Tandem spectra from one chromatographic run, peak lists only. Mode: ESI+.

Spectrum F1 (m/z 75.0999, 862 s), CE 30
75.0999[1.000] 73.5041[0.012] 72.9885[0.012] 62.5576[0.012] 55.4072[0.014] 52.6585[0.012]

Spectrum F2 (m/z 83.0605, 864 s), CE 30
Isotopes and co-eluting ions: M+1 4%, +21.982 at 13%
83.0606[1.000] 56.0499[0.027]

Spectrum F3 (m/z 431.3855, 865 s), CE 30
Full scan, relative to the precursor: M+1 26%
304.1706[0.636] 228.1954[0.586] 169.8113[0.395] 164.1292[0.420] 163.1478[0.587] 149.1331[0.568] 128.1079[0.421] 107.0862[0.567] 95.0856[1.000] 83.0854[0.552] 81.0701[0.901] 67.0546[0.458]

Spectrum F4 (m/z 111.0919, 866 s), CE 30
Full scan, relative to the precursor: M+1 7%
111.0920[1.000] 70.0654[0.193]

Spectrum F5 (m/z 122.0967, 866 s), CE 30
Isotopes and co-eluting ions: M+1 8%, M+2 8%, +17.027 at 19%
122.0967[1.000] 79.0544[0.013]

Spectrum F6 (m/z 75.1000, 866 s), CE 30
75.0999[1.000] 70.7588[0.012] 66.0684[0.013] 52.8998[0.015]

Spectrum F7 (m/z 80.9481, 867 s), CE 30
80.9482[1.000] 79.0542[0.315] 54.0343[0.892]

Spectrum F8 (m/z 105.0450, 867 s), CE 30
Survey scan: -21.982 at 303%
61.9516[1.000] 53.1513[0.773] 51.5130[0.784]

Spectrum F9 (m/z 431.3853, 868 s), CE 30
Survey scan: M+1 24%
332.1327[0.282] 228.1952[0.499] 173.1322[0.359] 163.1471[0.347] 121.1016[0.389] 107.0867[0.290] 95.0856[0.588] 81.0703[1.000] 67.0545[0.538]

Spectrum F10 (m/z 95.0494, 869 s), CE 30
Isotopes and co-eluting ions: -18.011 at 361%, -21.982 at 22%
95.0495[1.000] 67.0544[0.161]

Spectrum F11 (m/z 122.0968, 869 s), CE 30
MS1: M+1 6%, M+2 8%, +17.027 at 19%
122.0967[1.000] 79.0545[0.010]

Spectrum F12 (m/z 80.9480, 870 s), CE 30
80.9482[0.390] 79.0543[0.330] 54.0343[1.000]

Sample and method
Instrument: Thermo Q Exactive Plus Orbitrap
Sample: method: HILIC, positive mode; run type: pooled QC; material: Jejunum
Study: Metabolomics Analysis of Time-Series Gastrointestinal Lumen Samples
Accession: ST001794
